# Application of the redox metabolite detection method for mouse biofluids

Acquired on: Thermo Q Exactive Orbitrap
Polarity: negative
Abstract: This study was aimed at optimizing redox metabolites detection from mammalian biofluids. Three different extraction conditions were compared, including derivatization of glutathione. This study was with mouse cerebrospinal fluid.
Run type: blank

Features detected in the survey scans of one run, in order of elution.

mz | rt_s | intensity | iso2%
276.927 | 1116 | 1.3e4 | -
354.890 | 1116 | 1.1e4 | -
168.013 | 1118 | 2.7e4 | -
97.030 | 1118 | 1.9e4 | -
272.930 | 1118 | 1.7e4 | -
197.082 | 1118 | 1.6e4 | -
294.135 | 1118 | 1.5e4 | -
94.030 | 1118 | 1.5e4 | -
86.025 | 1119 | 2.5e4 | -
173.118 | 1119 | 2.0e4 | -
94.038 | 1119 | 1.6e4 | -
173.046 | 1119 | 1.5e4 | -
377.861 | 1119 | 1.5e4 | -
360.889 | 1119 | 1.5e4 | -
239.129 | 1119 | 1.3e4 | -
323.874 | 1119 | 1.3e4 | -
137.061 | 1119 | 1.2e4 | -
392.835 | 1119 | 1.1e4 | -
368.871 | 1121 | 1.6e4 | -
113.097 | 1121 | 1.4e4 | -
241.057 | 1121 | 1.2e4 | -
232.925 | 1122 | 2.5e4 | -
134.047 | 1122 | 2.2e4 | -
141.056 | 1122 | 2.1e4 | -
253.145 | 1122 | 1.8e4 | -
274.925 | 1122 | 1.8e4 | -
89.043 | 1122 | 1.5e4 | -
212.002 | 1122 | 1.4e4 | -
356.875 | 1122 | 1.4e4 | -
157.051 | 1124 | 2.7e4 | -
179.056 | 1124 | 1.8e4 | -
167.108 | 1124 | 1.6e4 | -
266.902 | 1124 | 1.5e4 | -
227.071 | 1125 | 2.6e4 | -
370.853 | 1125 | 1.6e4 | -
221.118 | 1125 | 1.6e4 | -
448.838 | 1125 | 1.4e4 | -
464.991 | 1125 | 1.3e4 | -
312.172 | 1125 | 1.2e4 | -
394.872 | 1125 | 1.1e4 | -
392.836 | 1125 | 1.1e4 | -
220.936 | 1127 | 2.4e4 | -
235.904 | 1127 | 1.6e4 | -
282.911 | 1127 | 1.5e4 | -
332.909 | 1127 | 1.4e4 | -
160.910 | 1127 | 1.4e4 | -
221.155 | 1127 | 1.4e4 | -
262.153 | 1127 | 1.2e4 | -
166.015 | 1128 | 1.6e4 | -
340.204 | 1128 | 1.3e4 | -
182.010 | 1130 | 2.7e4 | -
297.153 | 1130 | 2.1e4 | -
143.035 | 1130 | 1.6e4 | -
153.031 | 1130 | 1.6e4 | -
126.093 | 1130 | 1.5e4 | -
344.878 | 1130 | 1.4e4 | -
323.874 | 1130 | 1.3e4 | -
169.098 | 1131 | 1.4e4 | -
416.854 | 1133 | 2.3e4 | -
123.009 | 1133 | 1.9e4 | -
213.150 | 1133 | 1.7e4 | -
89.061 | 1133 | 1.5e4 | -
102.064 | 1133 | 1.5e4 | -
254.931 | 1133 | 1.4e4 | -
267.233 | 1133 | 1.4e4 | -
299.888 | 1134 | 1.8e4 | -
388.854 | 1134 | 1.7e4 | -
212.002 | 1136 | 1.7e4 | -
344.854 | 1136 | 1.5e4 | -
247.931 | 1136 | 1.2e4 | -
311.891 | 1136 | 1.2e4 | -
158.976 | 1137 | 1.7e4 | -
224.028 | 1137 | 1.6e4 | -
248.928 | 1137 | 1.4e4 | -
362.855 | 1137 | 1.3e4 | -
83.014 | 1139 | 2.0e4 | -
152.044 | 1139 | 2.0e4 | -
196.936 | 1139 | 1.6e4 | -
173.970 | 1139 | 1.2e4 | -
254.221 | 1139 | 1.2e4 | -
250.152 | 1139 | 1.2e4 | -
123.045 | 1140 | 2.3e4 | -
159.103 | 1140 | 2.2e4 | -
234.933 | 1140 | 1.6e4 | -
242.221 | 1140 | 1.4e4 | -
426.858 | 1140 | 1.3e4 | -
276.926 | 1140 | 1.2e4 | -
134.047 | 1142 | 2.7e4 | -
227.129 | 1142 | 2.2e4 | -
113.036 | 1142 | 1.9e4 | -
97.030 | 1142 | 1.7e4 | -
96.985 | 1142 | 1.7e4 | -
126.020 | 1142 | 1.6e4 | -
396.854 | 1142 | 1.6e4 | -
356.875 | 1142 | 1.3e4 | -
464.812 | 1142 | 1.2e4 | -
280.905 | 1143 | 2.0e4 | -
239.202 | 1143 | 1.8e4 | -
125.097 | 1143 | 1.8e4 | -
139.077 | 1143 | 1.7e4 | -
169.098 | 1143 | 1.6e4 | -
516.800 | 1143 | 1.6e4 | -
102.064 | 1143 | 1.4e4 | -
394.872 | 1143 | 1.2e4 | -
108.046 | 1145 | 2.2e4 | -
342.873 | 1145 | 2.0e4 | -
221.118 | 1145 | 1.8e4 | -
240.059 | 1145 | 1.5e4 | -
83.050 | 1145 | 1.4e4 | -
197.155 | 1145 | 1.3e4 | -
163.040 | 1145 | 1.3e4 | -
290.888 | 1145 | 1.3e4 | -
464.991 | 1145 | 1.2e4 | -
431.030 | 1146 | 1.3e4 | -
130.051 | 1146 | 1.3e4 | -
377.861 | 1146 | 1.3e4 | -
221.155 | 1146 | 1.2e4 | -
181.087 | 1146 | 1.1e4 | -
293.891 | 1148 | 1.6e4 | -
294.135 | 1148 | 1.2e4 | -
460.843 | 1149 | 1.9e4 | -
86.025 | 1149 | 2.1e4 | -
130.087 | 1149 | 1.4e4 | -
213.113 | 1149 | 1.2e4 | -
152.989 | 1151 | 1.9e4 | -
288.895 | 1151 | 1.4e4 | -
234.957 | 1151 | 1.4e4 | -
296.883 | 1151 | 1.4e4 | -
356.875 | 1152 | 1.6e4 | -
352.870 | 1152 | 2.3e4 | -
208.954 | 1152 | 2.3e4 | -
96.009 | 1152 | 2.0e4 | -
388.866 | 1152 | 1.9e4 | -
416.854 | 1152 | 1.8e4 | -
192.103 | 1152 | 1.7e4 | -
247.912 | 1152 | 1.3e4 | -
94.038 | 1152 | 1.3e4 | -
213.143 | 1154 | 2.6e4 | -
123.056 | 1154 | 2.5e4 | -
220.936 | 1154 | 2.4e4 | -
130.096 | 1154 | 1.7e4 | -
248.927 | 1154 | 1.7e4 | -
242.221 | 1154 | 1.3e4 | -
272.930 | 1154 | 1.2e4 | -
234.933 | 1154 | 1.2e4 | -
302.896 | 1155 | 1.8e4 | -
140.035 | 1155 | 1.8e4 | -
201.113 | 1155 | 1.8e4 | -
516.800 | 1155 | 1.6e4 | -
158.976 | 1155 | 1.5e4 | -
315.058 | 1155 | 1.5e4 | -
522.804 | 1155 | 1.5e4 | -
183.139 | 1155 | 1.4e4 | -
119.035 | 1155 | 1.3e4 | -
442.833 | 1155 | 1.3e4 | -
228.926 | 1155 | 1.3e4 | -
450.817 | 1155 | 1.3e4 | -
294.924 | 1155 | 1.2e4 | -
120.046 | 1155 | 1.1e4 | -
194.906 | 1157 | 2.7e4 | -
396.848 | 1157 | 2.0e4 | -
108.046 | 1157 | 1.9e4 | -
326.188 | 1157 | 1.5e4 | -
89.061 | 1157 | 1.4e4 | -
153.056 | 1157 | 1.3e4 | -
272.922 | 1157 | 1.3e4 | -
282.911 | 1157 | 1.2e4 | -
260.929 | 1158 | 2.0e4 | -
212.075 | 1158 | 1.7e4 | -
319.885 | 1158 | 1.7e4 | -
234.957 | 1158 | 1.6e4 | -
163.113 | 1158 | 1.5e4 | -
114.952 | 1158 | 1.2e4 | -
446.822 | 1158 | 1.1e4 | -
183.066 | 1158 | 1.1e4 | -
115.004 | 1160 | 2.3e4 | -
125.024 | 1160 | 1.9e4 | -
173.118 | 1160 | 1.9e4 | -
154.972 | 1160 | 1.8e4 | -
456.834 | 1160 | 1.6e4 | -
426.857 | 1160 | 1.5e4 | -
197.155 | 1160 | 1.4e4 | -
97.030 | 1160 | 1.4e4 | -
194.965 | 1160 | 1.3e4 | -
172.106 | 1160 | 1.2e4 | -
241.057 | 1160 | 1.1e4 | -
163.077 | 1161 | 2.2e4 | -
224.028 | 1161 | 1.5e4 | -
352.870 | 1161 | 1.3e4 | -
412.849 | 1161 | 1.2e4 | -
175.025 | 1163 | 2.6e4 | -
166.023 | 1163 | 2.1e4 | -
408.857 | 1163 | 1.8e4 | -
429.839 | 1163 | 1.8e4 | -
428.826 | 1163 | 1.6e4 | -
102.064 | 1163 | 1.5e4 | -
191.108 | 1163 | 1.4e4 | -
435.846 | 1163 | 1.3e4 | -
127.051 | 1163 | 1.3e4 | -
410.825 | 1163 | 1.2e4 | -
373.064 | 1164 | 1.2e4 | -
308.883 | 1164 | 2.0e4 | -
173.046 | 1164 | 1.5e4 | -
163.004 | 1164 | 1.4e4 | -
235.904 | 1164 | 1.3e4 | -
383.864 | 1164 | 1.3e4 | -
280.207 | 1164 | 1.2e4 | -
247.912 | 1166 | 2.4e4 | -
166.051 | 1166 | 2.3e4 | -
86.025 | 1166 | 1.5e4 | -
97.041 | 1166 | 1.3e4 | -
145.014 | 1166 | 1.3e4 | -
114.952 | 1166 | 1.2e4 | -
167.108 | 1166 | 1.2e4 | -
152.044 | 1166 | 1.2e4 | -
368.872 | 1167 | 2.3e4 | -
449.834 | 1167 | 1.6e4 | -
255.919 | 1167 | 1.3e4 | -
318.890 | 1167 | 1.2e4 | -
141.056 | 1169 | 2.0e4 | -
139.077 | 1169 | 1.8e4 | -
126.092 | 1169 | 1.7e4 | -
323.874 | 1169 | 1.7e4 | -
303.903 | 1169 | 1.7e4 | -
300.895 | 1169 | 1.6e4 | -
189.943 | 1169 | 1.3e4 | -
153.056 | 1169 | 1.2e4 | -
458.859 | 1169 | 1.2e4 | -
156.952 | 1169 | 1.2e4 | -
522.806 | 1171 | 2.1e4 | -
319.884 | 1171 | 1.9e4 | -
336.889 | 1171 | 1.7e4 | -
294.135 | 1171 | 1.6e4 | -
251.165 | 1171 | 1.6e4 | -
262.153 | 1171 | 1.6e4 | -
121.066 | 1171 | 1.5e4 | -
169.098 | 1171 | 1.5e4 | -
74.025 | 1171 | 1.4e4 | -
239.202 | 1171 | 1.3e4 | -
429.839 | 1171 | 1.2e4 | -
348.883 | 1171 | 1.1e4 | -
199.134 | 1172 | 2.5e4 | -
441.846 | 1172 | 1.7e4 | -
352.870 | 1172 | 1.5e4 | -
502.812 | 1172 | 1.5e4 | -
192.103 | 1172 | 1.5e4 | -
208.954 | 1172 | 1.5e4 | -
288.887 | 1174 | 2.8e4 | -
130.087 | 1174 | 2.3e4 | -
422.858 | 1174 | 2.3e4 | -
272.922 | 1174 | 1.8e4 | -
96.985 | 1174 | 1.7e4 | -
606.780 | 1174 | 1.7e4 | -
299.888 | 1174 | 1.6e4 | -
520.811 | 1174 | 1.6e4 | -
197.119 | 1174 | 1.5e4 | -
194.906 | 1174 | 1.4e4 | -
158.976 | 1174 | 1.3e4 | -
345.380 | 1174 | 1.2e4 | -
488.829 | 1175 | 2.6e4 | -
302.896 | 1175 | 2.4e4 | -
108.046 | 1175 | 2.1e4 | -
588.789 | 1175 | 1.9e4 | -
166.044 | 1175 | 1.8e4 | -
216.934 | 1175 | 1.6e4 | -
96.960 | 1175 | 1.5e4 | -
166.015 | 1175 | 1.5e4 | -
340.898 | 1175 | 1.4e4 | -
230.936 | 1175 | 1.3e4 | -
474.835 | 1175 | 1.3e4 | -
469.825 | 1175 | 1.3e4 | -
414.847 | 1177 | 1.9e4 | -
96.009 | 1177 | 1.9e4 | -
461.842 | 1177 | 1.7e4 | -
358.881 | 1177 | 1.6e4 | -
130.096 | 1177 | 1.6e4 | -
353.877 | 1177 | 1.3e4 | -
354.891 | 1177 | 1.2e4 | -
456.835 | 1178 | 2.6e4 | -
308.883 | 1178 | 2.4e4 | -
94.038 | 1178 | 1.9e4 | -
260.929 | 1178 | 1.6e4 | -
333.881 | 1178 | 1.5e4 | -
247.931 | 1178 | 1.4e4 | -
127.015 | 1178 | 1.3e4 | -
247.912 | 1178 | 1.2e4 | -
165.056 | 1178 | 1.2e4 | -
251.947 | 1178 | 1.2e4 | -
428.858 | 1178 | 1.1e4 | -
388.865 | 1180 | 2.8e4 | -
134.973 | 1180 | 2.3e4 | -
343.871 | 1180 | 2.3e4 | -
372.066 | 1180 | 2.1e4 | -
125.024 | 1180 | 1.7e4 | -
255.901 | 1180 | 1.6e4 | -
258.909 | 1180 | 1.6e4 | -
346.914 | 1180 | 1.6e4 | -
429.839 | 1180 | 1.5e4 | -
153.031 | 1180 | 1.5e4 | -
215.093 | 1180 | 1.5e4 | -
152.989 | 1180 | 1.4e4 | -
399.855 | 1180 | 1.4e4 | -
267.233 | 1180 | 1.4e4 | -
352.865 | 1180 | 1.3e4 | -
125.036 | 1180 | 1.1e4 | -
236.174 | 1181 | 2.5e4 | -
127.004 | 1181 | 2.5e4 | -
408.859 | 1181 | 2.4e4 | -
406.882 | 1181 | 2.3e4 | -
229.935 | 1181 | 2.3e4 | -
201.113 | 1181 | 2.0e4 | -
824.729 | 1181 | 1.7e4 | -
126.056 | 1181 | 1.7e4 | -
371.872 | 1181 | 1.6e4 | -
335.900 | 1181 | 1.6e4 | -
361.865 | 1181 | 1.5e4 | -
221.155 | 1181 | 1.3e4 | -
151.051 | 1181 | 1.2e4 | -
438.865 | 1181 | 1.2e4 | -
366.889 | 1181 | 1.2e4 | -
628.777 | 1181 | 1.2e4 | -
528.822 | 1183 | 2.4e4 | -
249.171 | 1183 | 2.4e4 | -
391.867 | 1183 | 1.9e4 | -
358.881 | 1183 | 1.9e4 | -
274.925 | 1183 | 1.8e4 | -
102.064 | 1183 | 1.5e4 | -
123.020 | 1183 | 1.3e4 | -
405.849 | 1183 | 1.2e4 | -
134.047 | 1184 | 2.1e4 | -
341.869 | 1184 | 2.1e4 | -
248.928 | 1184 | 1.3e4 | -
353.865 | 1184 | 1.3e4 | -
201.077 | 1184 | 1.2e4 | -
255.919 | 1184 | 1.1e4 | -
450.841 | 1186 | 2.8e4 | -
594.794 | 1186 | 2.3e4 | -
417.856 | 1186 | 2.0e4 | -
169.098 | 1186 | 1.9e4 | -
449.830 | 1186 | 1.9e4 | -
108.046 | 1186 | 1.8e4 | -
478.858 | 1186 | 1.7e4 | -
207.139 | 1186 | 1.6e4 | -
258.909 | 1186 | 1.5e4 | -
328.888 | 1186 | 1.2e4 | -
269.212 | 1186 | 1.2e4 | -
448.838 | 1187 | 2.3e4 | -
152.043 | 1187 | 2.3e4 | -
123.045 | 1187 | 2.1e4 | -
83.014 | 1187 | 2.0e4 | -
216.934 | 1187 | 1.8e4 | -
464.991 | 1187 | 1.8e4 | -
235.904 | 1187 | 1.4e4 | -
83.050 | 1187 | 1.3e4 | -
362.855 | 1187 | 1.3e4 | -
163.113 | 1189 | 2.2e4 | -
96.009 | 1189 | 1.8e4 | -
375.875 | 1189 | 1.6e4 | -
126.020 | 1189 | 1.6e4 | -
315.058 | 1189 | 1.6e4 | -
297.153 | 1189 | 1.5e4 | -
224.028 | 1189 | 1.5e4 | -
294.924 | 1189 | 1.2e4 | -
251.947 | 1189 | 1.2e4 | -
256.916 | 1189 | 1.2e4 | -
322.893 | 1190 | 2.8e4 | -
232.925 | 1190 | 2.5e4 | -
412.886 | 1190 | 2.4e4 | -
272.922 | 1190 | 2.2e4 | -
246.942 | 1190 | 2.1e4 | -
356.875 | 1190 | 1.7e4 | -
267.233 | 1190 | 1.7e4 | -
280.905 | 1190 | 1.3e4 | -
353.876 | 1190 | 1.3e4 | -
296.908 | 1190 | 1.3e4 | -
293.891 | 1190 | 1.2e4 | -
225.186 | 1192 | 1.7e4 | -
335.883 | 1192 | 1.2e4 | -
139.040 | 1192 | 1.2e4 | -
153.092 | 1193 | 2.5e4 | -
338.885 | 1193 | 2.3e4 | -
165.997 | 1193 | 2.2e4 | -
212.075 | 1193 | 2.1e4 | -
130.051 | 1193 | 1.9e4 | -
277.925 | 1193 | 1.5e4 | -
180.067 | 1193 | 1.3e4 | -
469.826 | 1193 | 1.3e4 | -
524.830 | 1193 | 1.2e4 | -
113.036 | 1195 | 2.1e4 | -
211.134 | 1195 | 1.9e4 | -
290.889 | 1195 | 1.6e4 | -
323.874 | 1195 | 1.6e4 | -
168.961 | 1195 | 1.6e4 | -
354.891 | 1195 | 1.4e4 | -
371.871 | 1195 | 1.4e4 | -
113.097 | 1195 | 1.3e4 | -
280.942 | 1195 | 1.3e4 | -
356.885 | 1196 | 1.8e4 | -
158.976 | 1196 | 1.8e4 | -
130.095 | 1196 | 1.8e4 | -
